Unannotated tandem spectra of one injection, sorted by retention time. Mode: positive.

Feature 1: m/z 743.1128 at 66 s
strong (>30%): 622.0269
medium (5-30%): 648.9918 623.0181 477.9950 444.0338 413.9747 363.0868 352.9798 231.0906 228.9175 188.0738 123.1009 122.0928 105.0669

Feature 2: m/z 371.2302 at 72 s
strong (>30%): 371.2248
medium (5-30%): 360.2590 356.9991 328.9993 327.0436 326.0873 325.2157 313.8017 288.9235 261.1085 223.1078 147.1124 129.0677 84.0782

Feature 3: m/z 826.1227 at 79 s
strong (>30%): 622.0275 188.0705
medium (5-30%): 644.0200 623.0301 540.0049 482.0396 457.5480 415.9781 289.9434 258.9362 205.0920 175.0453
weak (<5%): 143.0721 136.0663

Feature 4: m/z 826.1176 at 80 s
strong (>30%): 622.0286
medium (5-30%): 645.0272 623.0174 477.9864 455.9836 415.9629 206.1010 205.0967 203.0549 188.0717
weak (<5%): 644.0112 542.0043 476.0089 431.9885

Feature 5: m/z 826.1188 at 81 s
strong (>30%): 622.0287 205.0955
medium (5-30%): 624.0452 623.0295 558.0115 540.0021 455.9799 413.9832 393.9709 188.0695 146.0598
weak (<5%): 643.9999 475.9880 144.0835

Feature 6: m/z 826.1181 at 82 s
strong (>30%): 622.0251
medium (5-30%): 623.0317 539.9982 206.1000 205.0957 188.0699
weak (<5%): 644.0015 415.9789 289.9422 203.0553 146.0581

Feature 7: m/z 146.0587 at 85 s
strong (>30%): 146.0582 118.0634
medium (5-30%): 144.0112 136.9312 132.9257 127.0731 122.0173 119.0713 117.0549 98.9845

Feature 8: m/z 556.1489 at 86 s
strong (>30%): 136.0598
medium (5-30%): 556.1471 479.6502 463.9540 443.9394 383.1969 372.1616 323.0639 320.1783 232.1759 225.0812 223.0575 200.0305 81.0306

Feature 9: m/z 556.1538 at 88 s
strong (>30%): 136.0615
medium (5-30%): 540.0195 525.5005 449.1496 426.0939 415.0822 323.0404 318.1701 240.0055 188.0642 150.0580 137.0621 119.0295 81.0323

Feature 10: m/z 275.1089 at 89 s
strong (>30%): 275.1081
medium (5-30%): 259.1096 234.9446 157.0989 129.1018
weak (<5%): 255.0154 244.1229 231.0779 215.1118 144.1235 129.0774 103.0547 102.0585 84.0783

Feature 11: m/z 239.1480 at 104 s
strong (>30%): 239.1495 133.0836 89.0589
medium (5-30%): 215.1110 207.0698 205.0765 195.1375 177.1118 172.9036 151.0987 119.0221 116.0720 90.0596 84.0467

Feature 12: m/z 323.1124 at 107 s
strong (>30%): 277.0947
medium (5-30%): 295.0998 279.0950 260.1432 251.0789 233.0718 207.0562 189.0406 163.0223 145.0137
weak (<5%): 294.9240 278.1482 277.8677 92.0407

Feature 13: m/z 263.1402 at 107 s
strong (>30%): 261.1304
medium (5-30%): 86.0963
weak (<5%): 245.0929

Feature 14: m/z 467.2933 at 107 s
strong (>30%): 229.1544 116.0691
medium (5-30%): 456.8852 447.2379 433.1289 426.0784 400.9344 377.2286 337.0001 219.0497 201.1207 190.9892 147.1000 120.0763

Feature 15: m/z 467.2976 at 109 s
strong (>30%): 229.1533
medium (5-30%): 465.1949 231.1658 230.1586 116.0703
weak (<5%): 447.1904 339.6516 305.0262 297.0765 279.0954 269.1155 260.1468 153.9871 124.0870

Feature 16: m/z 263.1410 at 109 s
strong (>30%): 261.1305
medium (5-30%): 245.0917 159.0902 150.0566
weak (<5%): 86.0961

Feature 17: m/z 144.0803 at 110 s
strong (>30%): 144.0776
medium (5-30%): 126.0668 122.0264 119.9517 115.0511 84.9599 83.9261
weak (<5%): 126.0508

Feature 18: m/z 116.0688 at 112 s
strong (>30%): 116.0701
medium (5-30%): 111.0456 92.9421 82.0641

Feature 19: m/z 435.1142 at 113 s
strong (>30%): 136.0613
medium (5-30%): 400.3526 384.1584 319.8633 294.1453 231.0951 191.1001 182.0133 155.0868 144.0803 143.1241 122.0433 110.0674 100.8724

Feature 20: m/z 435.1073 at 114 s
strong (>30%): 136.0613
medium (5-30%): 433.2413 433.2131 279.1486 216.0854 137.0618 99.0415 81.0329
weak (<5%): 332.0719 311.8157 172.0784 151.0731 147.0404 129.0675

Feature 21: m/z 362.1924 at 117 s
strong (>30%): 231.0966 203.0997
medium (5-30%): 243.1345 234.1617 232.0993 207.0805 197.1246 185.0919 159.0758 158.0823 132.0999 102.0541 86.0944 84.0831

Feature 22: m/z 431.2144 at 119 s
strong (>30%): 203.1012
medium (5-30%): 429.1714 360.1119 328.1588 229.1189 217.1569 216.1042 204.1061 201.1233 173.0786 169.0763 127.0485 126.0544 118.0819

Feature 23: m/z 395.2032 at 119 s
strong (>30%): 395.1985 275.1576 249.1235
medium (5-30%): 378.1713 311.1580 277.1187 276.1538 233.1533 231.1717 231.0951 150.0891 128.1055 120.0767 116.0710

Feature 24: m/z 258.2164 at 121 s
strong (>30%): 258.2160
medium (5-30%): 244.1646 229.0474 223.0916 197.1406 175.1171 175.0812 154.0874 142.0822 128.1036 103.1229 90.0559 89.0530 88.0372

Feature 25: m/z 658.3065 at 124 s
strong (>30%): 658.3064 416.1772
medium (5-30%): 418.1922 417.1816 366.1677 340.1819 319.1174 270.1075 215.1358 213.0864 204.0966 186.0914 185.0879 147.0748

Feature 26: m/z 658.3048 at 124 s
strong (>30%): 658.3054 416.1766 213.0879
medium (5-30%): 641.2938 640.2938 417.1813 399.1640 381.1328 319.1259 288.1202 243.1333 215.1400 197.1303 185.0911

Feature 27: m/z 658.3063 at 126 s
strong (>30%): 658.3051 417.1859 416.1778
medium (5-30%): 506.0977 437.2045 399.1623 398.1642 287.1343 271.1111 251.1015 213.0919 204.0966 185.0932 147.0742

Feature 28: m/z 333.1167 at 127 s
strong (>30%): 333.1133
medium (5-30%): 317.1414 317.0670 289.7291 289.1395 260.0758 249.0939 246.0885 230.0919 227.2141 194.7888 188.0733 90.9335 86.0951

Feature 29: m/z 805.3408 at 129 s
strong (>30%): 805.3414
medium (5-30%): 803.3588 717.2913 670.4724 556.5281 508.0844 494.1480 451.1334 433.1715 368.0762 355.1635 328.1462 226.1147 213.0832

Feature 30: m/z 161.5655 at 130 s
strong (>30%): 148.0551 139.0512 126.0438
medium (5-30%): 145.0151 141.0488 117.0369 113.0353
weak (<5%): 147.0449 142.9856 135.0478 127.0388 113.0559 100.9953 91.0534

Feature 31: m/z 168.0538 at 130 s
strong (>30%): 168.0537 139.0510
medium (5-30%): 148.0578 126.0420 125.9889 84.9589
weak (<5%): 155.0445 148.9537 146.0400 143.9766 133.0147 132.0267 117.0305 108.0433

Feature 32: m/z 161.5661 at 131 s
strong (>30%): 148.0565 139.0504 126.0422
medium (5-30%): 145.0125 135.0469 122.0390 119.0022 113.0351 102.9631 100.9844 100.0273 91.0525 86.0972

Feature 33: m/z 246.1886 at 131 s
strong (>30%): 86.0964
medium (5-30%): 199.1770 133.1064 132.1011
weak (<5%): 246.1875 240.1373 226.1256 87.1011

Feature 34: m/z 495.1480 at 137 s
strong (>30%): 495.1472
medium (5-30%): 493.1543 475.1734 415.1963 376.2045 375.2040 136.0720
weak (<5%): 493.2504 452.0822 406.7754 269.0717 215.1877 194.2272 159.1096

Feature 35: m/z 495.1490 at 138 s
strong (>30%): 495.1501
medium (5-30%): 375.1945
weak (<5%): 490.9040 436.2339 376.2037 343.1383 331.0343 302.1402 301.1043 267.1411 218.1338 213.1245 140.1390 120.0799

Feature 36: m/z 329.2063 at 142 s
strong (>30%): 327.2006 177.1109 133.0851 89.0589
medium (5-30%): 283.1723 239.1487 221.1382 178.1147 134.0884 90.0617
weak (<5%): 329.2067 195.1221 116.0707 87.0434

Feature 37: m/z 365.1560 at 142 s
strong (>30%): 363.1621
medium (5-30%): 365.1581 305.1565

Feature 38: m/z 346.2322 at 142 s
strong (>30%): 327.2005 133.0849 89.0590
medium (5-30%): 344.2260 328.2039 177.1109
weak (<5%): 329.2052 283.1749 221.1370 134.0885

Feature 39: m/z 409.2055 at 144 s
strong (>30%): 409.2036
medium (5-30%): 407.2407 391.1909 373.2294 371.2165 365.1438 353.2040 323.1996 250.1194 233.0728 212.1262 200.1376 195.1168 147.0795

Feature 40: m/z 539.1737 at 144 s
strong (>30%): 539.1736
medium (5-30%): 439.2454 419.2249
weak (<5%): 537.6279 537.2297 537.1713 533.2300 528.9734 389.1214 311.1815 261.1653 226.1067 187.1041 164.0792

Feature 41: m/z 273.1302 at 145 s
strong (>30%): 273.1304
medium (5-30%): 266.1084 262.0233 257.0515 244.1641 216.1201 210.9636 189.0914 189.0161 158.1022 124.0516 112.1116 107.0359 86.0959

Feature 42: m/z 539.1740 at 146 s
strong (>30%): 539.1741
medium (5-30%): 420.2286 419.2254 136.0735
weak (<5%): 537.2798 536.9366 536.1810 439.2380 415.1848 305.1414 280.1040 239.0852 185.0936 171.0607

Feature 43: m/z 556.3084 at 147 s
strong (>30%): 556.3112 230.1119
medium (5-30%): 553.1770 343.1939 342.1156 328.2045 327.1965 323.1558 299.2084 231.1180 215.1265 214.1161 213.0871 86.0970

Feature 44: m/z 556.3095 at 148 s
strong (>30%): 230.1125
medium (5-30%): 556.3086 554.2955 327.2027 299.2067 215.1383 214.1171 213.0860 212.1014 186.1226 86.0945
weak (<5%): 473.2013 285.1290 252.0266

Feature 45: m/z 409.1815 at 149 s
strong (>30%): 409.1823 407.1881

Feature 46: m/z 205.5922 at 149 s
strong (>30%): 183.0776 161.0645
medium (5-30%): 189.0410 174.0709 163.0271 152.0618 145.0162 139.0509
weak (<5%): 164.0301

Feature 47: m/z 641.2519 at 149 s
strong (>30%): 371.2268 133.0847
medium (5-30%): 372.2312 271.0316 177.1110 156.0101 89.0592
weak (<5%): 221.1377

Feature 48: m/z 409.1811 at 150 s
strong (>30%): 409.1830 407.1887
medium (5-30%): 349.1845

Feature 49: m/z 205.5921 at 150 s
strong (>30%): 183.0763 161.0634 139.0522
medium (5-30%): 189.0437 181.0352 174.0815 163.0267 160.0600 148.0553 145.0164
weak (<5%): 182.1682 126.0427 111.0378 108.0452

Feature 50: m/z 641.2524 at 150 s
strong (>30%): 371.2260
medium (5-30%): 372.2310 271.0316 177.1105 156.0095 133.0848 89.0592
weak (<5%): 373.2362

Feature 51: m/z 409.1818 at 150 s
strong (>30%): 407.1891
medium (5-30%): 409.1864 349.1816

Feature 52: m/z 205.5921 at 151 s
strong (>30%): 189.0406 183.0787 161.0644 145.0156 139.0516
medium (5-30%): 203.9511 184.0740 163.0284 156.0073 131.0756 126.0442
weak (<5%): 190.0490 159.0957 100.9927

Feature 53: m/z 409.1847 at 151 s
strong (>30%): 407.1881
medium (5-30%): 409.1851 349.1821

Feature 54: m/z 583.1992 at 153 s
strong (>30%): 583.2021
medium (5-30%): 483.2634 481.2606 464.2603 463.2539
weak (<5%): 581.6282 568.2782 490.1375 482.2705 397.2099 343.1179 339.1243 307.6880 239.0893

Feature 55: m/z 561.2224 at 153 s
strong (>30%): 481.2603
medium (5-30%): 559.3030 482.2569 430.1836 430.1484 293.0300 231.0968 217.1156 203.0983 183.0487 171.1296 160.1189 132.1045 84.0854

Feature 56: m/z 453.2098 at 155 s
strong (>30%): 453.2115 451.2140
weak (<5%): 407.1877

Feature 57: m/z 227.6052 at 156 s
strong (>30%): 207.0515 205.0902 183.0777 161.0645
medium (5-30%): 225.0623 196.0860 189.0430 163.0273 149.0963 148.0548 145.0159 139.0503
weak (<5%): 174.0717 89.0582

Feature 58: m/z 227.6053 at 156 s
strong (>30%): 205.0907 183.0777 161.0646
medium (5-30%): 207.0536 196.0880 189.0430 181.0383 174.0688 163.0272 145.0165 139.0504 126.0446
weak (<5%): 148.0575 124.9906

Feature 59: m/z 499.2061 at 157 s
strong (>30%): 453.2007
medium (5-30%): 497.2615 455.2024 454.2018 321.1209 277.0965 251.0815 233.0664 207.0535 189.0429
weak (<5%): 409.1776 365.1457 145.0144

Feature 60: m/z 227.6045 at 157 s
strong (>30%): 207.0521 205.0908 189.0430 183.0759 163.0282 161.0643
medium (5-30%): 206.0909 205.0309 181.0350 160.0580 152.0588 145.0163 139.0499 117.0378

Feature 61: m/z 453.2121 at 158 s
strong (>30%): 451.2144
medium (5-30%): 453.2144 393.2084

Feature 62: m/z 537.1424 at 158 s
strong (>30%): 389.0878 371.0780 241.0369 223.0269 205.0149
medium (5-30%): 390.0962 372.0815 259.0449 229.1023 227.1037 224.0307 187.0083 136.0714
weak (<5%): 242.0377

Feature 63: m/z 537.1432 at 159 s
strong (>30%): 389.0904 371.0814 241.0363 223.0268 205.0161 187.0041
medium (5-30%): 390.0922 373.0809 372.0810 371.0351 242.0365 227.1021 224.0304 188.0050

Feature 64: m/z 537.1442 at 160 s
strong (>30%): 389.0917 371.0792 241.0394 223.0268 205.0173
medium (5-30%): 535.3445 517.3277 390.0838 372.0864 259.0492 206.0215 187.0074 183.1200 161.0272

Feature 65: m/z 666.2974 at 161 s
strong (>30%): 570.3174 569.3124
medium (5-30%): 571.3192 497.2285 233.0701 229.1490
weak (<5%): 647.2678 569.2236 470.0381 374.2270 321.1205 249.1334 230.1115 129.1035

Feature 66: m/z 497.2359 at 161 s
strong (>30%): 497.2348 495.2401
weak (<5%): 495.1721

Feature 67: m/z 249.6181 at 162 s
strong (>30%): 233.0686 227.1032 207.0534
medium (5-30%): 205.0913 196.0847 189.0421 183.0775 174.0716 163.0294 161.0619 145.0178 117.0379 89.0599
weak (<5%): 218.0987

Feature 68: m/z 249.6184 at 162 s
strong (>30%): 233.0691 227.1037 207.0529 205.0905 189.0442
medium (5-30%): 196.0849 183.0777 181.0359 174.0712 163.0278 161.0643 152.0592 145.0153 126.0429

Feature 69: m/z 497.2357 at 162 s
strong (>30%): 497.2349 495.2410

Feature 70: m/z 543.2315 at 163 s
strong (>30%): 497.2260
medium (5-30%): 541.2840 498.2337 453.2073 303.1064 277.0962 251.0803 233.0686 207.0526 189.0452
weak (<5%): 540.2582 321.1206 215.1401 203.1050

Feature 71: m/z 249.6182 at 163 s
strong (>30%): 233.0693 227.1032 207.0533 205.0904 189.0417
medium (5-30%): 218.1004 196.0818 183.0804 174.0719 163.0266 161.0630 145.0169 139.0524 89.0602

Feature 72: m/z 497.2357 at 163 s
strong (>30%): 495.2415
medium (5-30%): 497.2372 437.2350

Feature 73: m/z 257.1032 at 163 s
strong (>30%): 257.1035 235.0888 183.0765 182.0597 161.0644 160.0429 147.0361 146.0396
medium (5-30%): 249.0407 221.0664 205.0914 205.0182 139.0505 138.0341

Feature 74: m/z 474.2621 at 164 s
strong (>30%): 459.2802 133.0848 89.0590
medium (5-30%): 460.2827 221.1375 177.1110
weak (<5%): 265.1631 103.0382 87.0430

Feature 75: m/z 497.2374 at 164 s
strong (>30%): 495.2408
medium (5-30%): 497.2388 437.2343

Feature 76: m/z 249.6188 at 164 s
strong (>30%): 233.0699 227.1043 205.0907 189.0426 163.0278 161.0634 145.0173
medium (5-30%): 228.1013 207.0539 183.0754 181.0393 174.0704 110.0737 89.0589

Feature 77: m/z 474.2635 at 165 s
strong (>30%): 459.2799 133.0851 89.0591
medium (5-30%): 460.2831 221.1362 177.1111 103.0370
weak (<5%): 371.2273 265.1652 87.0432

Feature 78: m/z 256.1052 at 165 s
strong (>30%): 256.1070
medium (5-30%): 235.0361 224.1433 205.0883 196.0829 181.1003 161.0605 159.0508 158.0653 149.1046 147.0406 145.0153 115.0212 108.0341

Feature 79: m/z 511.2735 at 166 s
strong (>30%): 511.2736 509.2194
medium (5-30%): 509.1405 451.2116 215.1429 213.1210 86.0948
weak (<5%): 508.6715 489.1145 452.2255 312.1958 205.0696 198.0942 197.1369

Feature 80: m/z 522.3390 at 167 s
strong (>30%): 520.3331 503.3062 133.0849 89.0590
medium (5-30%): 504.3096 221.1375 177.1111
weak (<5%): 522.3371 505.3130 309.1906 265.1627 134.0882

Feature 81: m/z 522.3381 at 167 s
strong (>30%): 520.3331 503.3065 133.0852 89.0591
medium (5-30%): 505.3122 504.3098 221.1371 177.1111
weak (<5%): 522.3391 309.1892 271.1305 265.1644 134.0895 87.0435

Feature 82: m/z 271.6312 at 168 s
strong (>30%): 251.0788 249.1173 233.0696 207.0532
medium (5-30%): 227.1045 218.0971 205.0896 196.0835 189.0438 183.0752 163.0273 161.0630 145.0193 139.0509

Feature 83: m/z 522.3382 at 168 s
strong (>30%): 520.3328 503.3064 133.0852 89.0591
medium (5-30%): 504.3105 221.1380 177.1113
weak (<5%): 522.3389 505.3130 309.1911 271.1294 265.1636 134.0889 87.0434

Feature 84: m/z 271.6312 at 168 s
strong (>30%): 249.1160 233.0695 227.1037 207.0542
medium (5-30%): 251.0786 250.1175 205.0915 189.0421 183.0753 174.0725 163.0256 161.0643 145.0176 139.0507

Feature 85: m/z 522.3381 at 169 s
strong (>30%): 520.3332 503.3060 133.0851 89.0591
medium (5-30%): 504.3104 221.1377 177.1109
weak (<5%): 522.3376 505.3101 309.1899 265.1641 87.0438

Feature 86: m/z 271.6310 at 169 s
strong (>30%): 251.0781 249.1168 233.0703 227.1025 207.0546 161.0634
medium (5-30%): 234.0711 218.0987 205.0917 189.0444 183.0773 181.0369 163.0277 145.0160

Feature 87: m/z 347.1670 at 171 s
strong (>30%): 347.1636
medium (5-30%): 327.1727 323.6557 319.1366 319.0988 301.0723 258.1697 227.1693 211.1031 187.1453 185.0753 110.0674 107.0743 86.0973

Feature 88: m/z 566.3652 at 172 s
strong (>30%): 564.3585 547.3325
medium (5-30%): 566.3635 548.3355 221.1367 177.1109 133.0849 89.0590
weak (<5%): 549.3378

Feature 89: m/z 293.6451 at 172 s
strong (>30%): 277.0945 271.1298 251.0798 249.1172 233.0691 207.0520 189.0437
medium (5-30%): 227.1041 218.0980 205.0901 183.0774 163.0276 161.0646 145.0170

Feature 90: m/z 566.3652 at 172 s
strong (>30%): 564.3589 547.3323 133.0851
medium (5-30%): 566.3641 548.3357 177.1111 89.0591
weak (<5%): 549.3381 265.1635 221.1370

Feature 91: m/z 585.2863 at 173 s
strong (>30%): 585.2870 583.2936

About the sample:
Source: Homo sapiens
MS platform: maXis impact HD
Method: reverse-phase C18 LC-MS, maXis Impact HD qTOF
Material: stool (fecal swab)
Extract: 90% ethanol-water
Study: American Gut Phase 1 - Metabolomics
Keywords: human, stool, fecal, metabolome
